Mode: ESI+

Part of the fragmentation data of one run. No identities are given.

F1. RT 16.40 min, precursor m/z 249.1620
Product m/z	196.964	176.140	241.990	175.072	106.062	221.923	113.036	188.124	196.097	144.079	177.960	90.977	221.896	158.073	83.049	190.014	167.127	246.832	196.996	108.884	155.044
Intensity	1000	550	458	300	275	275	267	258	242	233	217	208	200	192	183	175	142	133	125	117	100

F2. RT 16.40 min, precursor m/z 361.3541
Product m/z	153.068	313.030	95.057	163.076	195.044	359.167	91.055	103.041	106.043	249.160	319.026	179.050	264.245	268.302	165.130	197.080	257.210	309.065	327.301	359.182	174.936	175.121	229.146	147.910	185.090	211.176	223.051	299.053	114.065	145.103	159.121	199.170	225.886	341.066	346.191	198.051
Intensity	1000	890	812	812	781	687	656	578	578	531	531	516	516	500	484	469	469	469	469	469	453	453	453	437	422	422	422	406	391	391	391	391	391	375	375	359

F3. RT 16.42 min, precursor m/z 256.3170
Product m/z	144.174	144.186	223.169	83.079	254.124	81.068	184.118	107.061	145.176	192.073	219.932	140.069	190.052	138.139	176.983	177.980	189.001	225.111	240.177	221.121	238.755	186.055	231.901	222.167	224.118	225.068	129.988	201.154	224.187
Intensity	1000	455	345	234	227	221	214	207	207	207	207	172	172	166	166	166	166	159	159	152	138	131	131	124	117	117	110	110	103

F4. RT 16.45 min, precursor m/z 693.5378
Product m/z	175.134	87.045	117.091	157.121	203.126	99.078	285.210	584.394	285.708	261.169	184.071	342.745	337.222	331.248	375.160	493.339	328.750	395.270	207.033	325.273	204.151	527.242	233.171	629.237	140.065	193.167	323.240	371.769	108.090	335.127	381.053	250.176	253.129	496.390	158.123	256.185
Intensity	1000	728	603	556	516	477	464	430	424	391	371	371	351	344	338	331	325	318	298	298	278	265	258	252	245	245	245	239	232	225	225	219	219	219	212	212

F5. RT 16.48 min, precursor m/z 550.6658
Product m/z	550.672	298.347	381.061	385.186	276.264	194.011	299.372	548.414	173.093	256.195	239.148	376.194	467.111	505.972	549.033	400.108	453.315	476.127	504.912	163.046	194.026	206.905	513.333	209.124	224.141	306.146	313.719	380.285	99.080	383.357	395.946	547.005	264.893	305.138	384.071	438.241
Intensity	1000	878	506	403	360	311	293	250	226	213	207	207	207	207	207	201	201	201	201	195	195	195	195	189	189	189	189	189	183	183	183	183	177	177	177	177

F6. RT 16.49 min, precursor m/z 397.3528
Product m/z	357.140	133.083	329.243	395.232	356.206	85.064	299.193	339.270	183.046	265.045	140.069	197.119	303.245	363.328	357.032	144.112	228.232	363.185	122.070	311.857	195.102	274.224	165.979	296.303	345.030	353.069	355.100	229.042	339.953	361.219	395.352	125.070	343.119	349.240
Intensity	1000	648	625	591	398	387	375	375	364	352	341	341	341	341	318	307	307	307	296	296	284	284	273	273	273	273	273	261	261	261	250	239	239	239

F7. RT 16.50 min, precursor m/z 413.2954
Product m/z	271.156	413.294	357.149	411.362	366.371	301.146	411.167	371.173	373.138	369.997	281.158	240.236	152.079	227.137	201.258	331.878	85.072	385.089	375.150	183.100	226.040	244.085	170.119	329.273	385.945	394.318	89.066	172.980	177.118	191.111	267.107	313.297	369.429	262.065	345.169	390.176
Intensity	1000	828	549	541	533	426	410	402	377	353	344	287	279	279	271	271	262	262	254	246	246	246	238	238	238	238	229	229	229	229	229	229	229	221	221	221

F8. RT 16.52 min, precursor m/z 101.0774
Product m/z	80.577	71.589	81.777	92.279
Intensity	1000	917	917	833

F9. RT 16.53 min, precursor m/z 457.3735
Product m/z	345.215	233.091	120.965	357.164	363.229	357.138	374.125	138.978	346.216	251.112	377.092	295.016	455.195	217.865	221.992	335.301	168.066	441.330	251.129	97.067	287.147	399.212	409.357	308.057	443.377	449.020	234.095	287.098	355.057	413.321	163.114	267.005	327.102	335.267	378.142	423.315
Intensity	1000	341	286	275	259	239	196	149	141	133	126	122	122	118	118	118	114	114	110	106	106	106	106	102	102	102	98	98	98	98	94	94	94	94	94	94

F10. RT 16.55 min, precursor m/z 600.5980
Product m/z	582.541	583.556	282.278	300.290	600.598	584.555	271.282	583.530	582.614	252.270	415.239	301.302	565.575	457.343	415.260	264.277	270.118	565.542	198.145	207.105	391.290	453.345	283.300	582.514	314.227	373.123	522.951	583.584	265.271	449.815	376.233	587.327	90.058	255.257	371.291	89.059
Intensity	1000	777	665	544	437	408	384	325	296	272	267	262	243	238	228	199	184	180	175	175	175	175	170	170	165	165	165	165	160	155	150	150	146	146	146	141

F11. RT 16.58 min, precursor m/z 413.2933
Product m/z	301.142	302.144	411.325	357.148	371.165	373.138	357.172	385.095	373.133	92.051	179.183	271.155	301.094	189.053	159.139	399.254	173.095	303.933	372.173	394.321	151.109	320.197	321.154	272.177	279.105	300.964	350.869	377.106	344.888	345.209	351.790	167.086	301.187	366.384
Intensity	1000	380	306	280	227	227	170	166	162	157	149	144	144	140	135	135	131	131	131	131	127	127	127	122	122	122	122	122	118	118	118	114	114	114

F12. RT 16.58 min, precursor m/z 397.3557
Product m/z	357.145	355.151	358.144	303.191	375.149	359.143	216.045	131.065	193.008	380.300	98.986	175.011	358.161	304.162	316.976	359.182	381.103	119.100	134.074	153.030	215.034	319.160	196.127	267.045	320.195	346.014	131.086	133.080	357.209	395.245	123.087	273.252	296.295	330.875	373.154	376.082
Intensity	1000	972	431	370	332	251	180	171	171	156	147	142	142	137	137	137	137	133	133	133	133	133	128	128	123	123	119	119	119	119	114	114	109	109	109	109

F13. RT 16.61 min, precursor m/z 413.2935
Product m/z	301.140	357.145	411.321	171.004	301.163	302.146	342.169	355.161	396.130	398.181	301.195	319.149	302.134	356.158	169.116	271.161	379.327	385.082	399.260	411.354	142.933	267.087	277.157	367.128	195.117	375.254	171.135	246.966	375.153	159.073	359.202
Intensity	1000	354	260	247	233	215	166	137	126	114	108	108	96	94	90	83	81	81	76	76	72	72	72	72	69	69	67	67	67	65	65

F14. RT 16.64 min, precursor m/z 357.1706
Product m/z	355.149	355.291	355.181	129.056	175.137	103.077	238.030	241.238	291.234	305.172	306.101	267.195	210.086	320.129	81.070	85.065	133.083	142.125	341.066	267.047	355.129	286.232	327.060	322.192	166.078	192.179	254.214	349.981	199.039	342.067
Intensity	1000	301	214	116	112	109	109	105	105	105	105	101	98	98	94	91	91	91	91	87	87	83	83	80	76	76	76	76	72	72

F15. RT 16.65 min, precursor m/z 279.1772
Product m/z	149.024	219.058	128.059	201.045	171.038	183.036	153.073	121.026	150.029	237.147	251.770	94.071	167.038	183.046	260.202	91.053	277.147	89.059	170.023	181.020	150.038	210.128	107.002	220.069	247.910	147.051	76.969	173.046	133.023	173.060	122.997	203.879	134.021	178.087
Intensity	1000	974	201	166	131	106	101	90	88	65	62	60	60	60	60	56	56	54	54	54	52	52	50	50	50	49	47	47	45	43	41	39	37	35

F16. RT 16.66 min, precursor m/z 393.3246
Product m/z	149.024	167.034	150.028	183.209	121.030
Intensity	1000	194	145	52	32

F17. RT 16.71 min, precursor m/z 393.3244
Product m/z	149.023	183.210	149.043	117.090	167.033	150.026	127.147	241.252	299.297	193.141	85.102	113.133	375.350	167.053	141.162	168.037
Intensity	1000	265	175	152	133	126	94	70	56	53	48	45	43	38	33	31

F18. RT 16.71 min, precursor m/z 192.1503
Product m/z	135.044	133.063	105.070	107.050	105.079	118.043	90.044	104.058	119.066	149.933	85.065	106.075	103.064	125.044	107.059	107.072	120.081	79.058	87.042	134.067	89.040	103.050	163.144	121.082	108.075	78.954	104.990	133.005	134.841	136.948	149.175
Intensity	1000	875	759	189	161	147	116	116	90	80	73	73	71	71	66	66	66	64	64	64	61	57	57	54	50	38	38	33	33	33	33

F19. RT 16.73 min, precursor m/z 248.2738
Product m/z	246.219	229.111	196.960	109.106	94.077	121.093	191.071	154.066	163.118	206.883	233.980	115.075	135.079	136.076	119.056	216.076	148.117	184.212	223.770	195.864	229.234	74.995
Intensity	1000	443	405	260	237	229	206	198	198	198	198	176	176	176	168	160	153	107	99	92	92	84

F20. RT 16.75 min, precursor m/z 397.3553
Product m/z	357.147	358.154	395.309	131.086	395.254	375.208	395.291	316.980	357.212	355.190	205.116	91.055	222.962	100.124	120.116	122.092	375.147	86.103	328.981	336.125	178.066	221.117	302.957	375.088	129.063	306.808	334.071	355.146	97.013	141.072	240.148	311.276	339.327
Intensity	1000	166	137	132	67	65	63	61	61	55	52	51	49	48	47	47	47	44	44	44	42	42	42	42	41	41	41	41	39	39	39	39	39

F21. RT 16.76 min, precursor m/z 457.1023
Product m/z	357.149	373.118	373.133	414.144	457.101	371.176	423.123	101.066	413.262	387.099	187.071	119.086	121.108	423.138	245.043	275.249	291.203	138.007	388.050	90.974	97.064	212.962	303.298	355.936	108.091	143.090	146.109	250.058	129.054	148.962	155.012	256.038	374.137	83.050	89.062	223.889
Intensity	1000	576	458	327	322	307	268	263	263	254	210	176	171	171	166	166	166	161	156	151	151	151	151	151	146	146	146	146	141	141	141	141	141	137	137	137

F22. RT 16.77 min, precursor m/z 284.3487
Product m/z	249.932	261.881	190.052	236.104	134.999	226.897	154.074	213.107	239.146	252.020	145.987	151.126	216.151	173.040	219.896	165.144	160.819	173.085	240.181	282.226	135.166
Intensity	1000	1000	805	732	707	707	683	683	683	634	585	585	585	561	537	488	464	464	439	439	341

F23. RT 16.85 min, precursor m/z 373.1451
Product m/z	371.168	129.056	357.144	148.958	325.329	107.970	102.069	295.016	135.004	225.088	273.963	331.875	254.239	265.902	331.145	359.066	158.967	210.143	222.051	149.025	314.221	371.237	256.114	266.127	314.075	355.230	267.105	316.227	332.919	370.335	147.064	236.907	294.204	295.282	326.131	125.133
Intensity	1000	600	556	422	389	378	367	356	334	334	334	334	322	322	322	311	300	300	300	289	289	289	278	278	278	278	267	267	256	256	245	233	233	233	233	222

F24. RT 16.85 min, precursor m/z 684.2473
Product m/z	239.095	359.024	429.084	357.153	299.060	282.279	225.041	285.005	355.149	167.056	360.026	666.632	355.057	373.121	282.299	300.290	355.071	264.269	310.307	667.646	429.115	418.997	664.455	356.068	361.016	431.090	225.072	430.094	342.998	282.321	265.252	299.086	357.131	292.303	149.044	300.057
Intensity	1000	803	774	766	735	661	391	391	376	373	366	329	324	314	307	295	285	283	280	273	260	243	241	236	236	226	221	214	209	201	199	194	189	187	165	155

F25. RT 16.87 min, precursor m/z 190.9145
Product m/z	133.065	105.069	103.053	89.040	134.068	121.966	90.047	122.035	79.054	79.065
Intensity	1000	803	119	108	85	79	48	36	32	31

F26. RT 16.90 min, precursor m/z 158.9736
Product m/z	118.968	139.850	73.932	142.153	83.914	89.962
Intensity	1000	645	580	387	258	258

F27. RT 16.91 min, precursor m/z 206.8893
Product m/z	149.058	147.083	91.055	107.049	104.060	194.903	106.065	131.051	147.045	149.100	128.049	105.045	122.066	150.019	121.067	205.197	126.848	79.056
Intensity	1000	212	209	201	112	108	101	97	97	97	94	86	83	83	76	65	61	50

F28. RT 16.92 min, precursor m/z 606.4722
Product m/z	87.045	355.065	203.126	285.013	284.703	313.733	435.304	117.092	467.368	357.151	337.220	395.253	177.136	299.068	418.997	167.068	337.209	389.088	221.135	439.094	233.185	377.254	157.120	239.097	283.031	373.079	82.944	322.731	285.225	290.725	189.125	115.076	342.742	245.105	283.292	115.094
Intensity	1000	772	695	502	394	394	371	340	305	293	278	255	239	232	220	216	208	208	205	189	185	182	178	178	174	158	154	154	147	147	143	131	131	127	127	124

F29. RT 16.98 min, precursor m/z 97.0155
Product m/z	92.947	84.944	97.019	78.932
Intensity	1000	971	771	714

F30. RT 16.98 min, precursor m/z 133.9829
Product m/z	123.962	107.012	117.956	102.968	115.958	114.045	121.965	105.040	119.967	102.960	117.973	116.047	125.939	102.946	110.024	96.035	112.045	126.060	116.968	116.976	85.947	98.006	118.973	104.015	76.938	108.091	114.034	116.951	110.058	92.947	115.976	100.010	107.058	109.950	123.980	98.015
Intensity	1000	944	696	648	600	536	472	464	440	432	400	368	344	320	320	304	280	272	264	264	256	256	248	240	232	232	224	224	216	200	184	176	176	176	176	160

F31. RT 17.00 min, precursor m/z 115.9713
Product m/z	105.038	75.935	100.004	74.938	76.932	102.943	90.945	111.052	102.957	91.002	104.019	77.942	97.038	101.939	106.021	72.936	84.938	93.952	93.943	103.041	107.950	112.969
Intensity	1000	690	672	540	416	416	407	345	310	292	283	265	265	265	265	257	257	257	248	248	248	230

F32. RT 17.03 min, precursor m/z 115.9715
Product m/z	113.965	102.949	90.948	87.001	86.012	96.972	96.032	105.037	104.018	91.998	101.938	103.004	111.984	72.936	100.969	103.960	109.015	109.053	109.091	74.955	73.946	110.961	112.940
Intensity	1000	688	479	375	365	354	333	323	302	292	292	292	292	271	219	198	198	198	198	188	177	177	156

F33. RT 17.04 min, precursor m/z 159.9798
Product m/z	116.973	148.962	146.974	136.955	131.975	148.978	132.981	113.964	132.956	118.967	132.964	150.958	102.952	117.953	150.986	123.961	100.969	134.056	135.963	148.950	129.948	97.968	117.940	115.963	125.000	144.994	149.003	158.096	112.953	117.983	82.940	88.969	118.946	114.981	134.985	145.991
Intensity	1000	422	407	379	365	360	270	256	246	237	237	237	208	208	199	185	166	152	152	147	142	137	137	133	133	133	133	133	128	128	123	123	123	118	118	118

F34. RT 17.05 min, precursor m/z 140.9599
Product m/z	119.949	113.964	83.930	101.942	131.976	118.943	133.977	116.970	106.016	118.965	84.937	130.966	121.951	107.964	128.943	83.065	112.959	129.976	125.960	136.950	114.961	114.948	131.989	106.942	138.964	88.968	111.964	130.978	117.945	124.947	128.953	135.956	115.963	117.933	134.967	137.961
Intensity	1000	775	671	576	537	476	416	303	294	221	203	195	152	147	147	143	143	143	139	134	126	121	121	117	117	113	113	113	108	108	108	108	104	104	104	100

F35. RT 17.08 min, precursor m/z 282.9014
Product m/z	236.880	249.909	259.892	231.898	260.896	226.889	254.889	209.892	227.899	221.888	249.946	255.023	225.885	224.882	221.964	180.901	233.914	244.899	177.987	208.882	154.962	216.937	253.882	135.970	148.962	216.065	242.119	153.042	173.980	238.933	247.929	273.956	180.989	218.885	247.942	279.901
Intensity	1000	631	592	565	404	353	318	302	243	184	180	180	177	173	165	161	145	145	141	141	133	125	125	122	122	122	122	118	118	118	118	118	114	114	114	114

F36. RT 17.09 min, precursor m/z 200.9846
Product m/z	132.996	159.968	176.985	131.973	148.976	149.987	148.988	155.977	141.956	148.962	118.943	113.964	194.996	134.962	84.961	176.967	88.932	187.963	130.956	134.989	147.979	158.976	149.960	133.976	177.979	90.947	133.960	136.951	136.958	84.968	177.953	125.968	162.968	102.951	116.003	150.960
Intensity	1000	1000	993	753	478	471	388	308	290	283	275	250	246	239	210	207	196	181	177	174	170	170	163	159	156	149	145	145	141	138	138	134	134	127	120	120

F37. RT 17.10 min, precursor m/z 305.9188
Product m/z	226.893	282.878	255.884	281.882	213.889	215.901	198.950	254.876	180.886	258.884	283.913	190.873	276.928	283.876	253.877	284.881	215.913	256.889	113.061	266.922	160.001	218.873	279.100	283.888	197.884	89.964	243.880	148.980	196.919	255.918	121.030	273.895	214.897	217.898	248.875	99.091
Intensity	1000	920	690	460	324	291	286	286	263	263	253	249	249	235	230	225	216	207	197	197	188	188	188	178	169	164	164	160	160	155	150	150	146	146	146	141

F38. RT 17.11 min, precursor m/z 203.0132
Product m/z	131.974	132.961	133.989	133.975	136.954	84.958	135.969	162.972	118.944	155.982	134.978	113.969	132.992	120.978	159.970	114.954	180.980	116.974	160.968	132.978	155.972	179.981	85.962	116.952	158.976	172.998	84.939	124.951	149.989	90.948	100.968	141.959	161.961	98.980	88.933	90.966
Intensity	1000	750	524	466	461	456	402	392	387	363	343	333	333	328	328	284	274	260	260	255	235	235	230	225	225	225	221	221	221	216	216	162	162	157	152	152

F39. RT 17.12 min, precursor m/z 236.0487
Product m/z	176.984	194.992	125.001	106.997	153.956	162.969	226.891	219.874	137.964	174.991	113.060	146.975	216.914	187.967	227.077	123.972	181.041	173.135	193.029	196.996	90.945	179.073	197.893	155.968	199.992	220.962	166.029	177.987	183.237	195.990	220.903	94.919	103.055	118.954	161.982	166.994
Intensity	1000	239	190	132	130	107	97	95	93	86	84	81	79	77	77	74	74	72	72	72	70	70	70	67	67	67	65	65	65	65	65	63	63	63	63	63

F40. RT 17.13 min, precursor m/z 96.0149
Product m/z	72.935	71.063	86.507	75.870	91.587	80.525
Intensity	1000	634	561	268	268	244
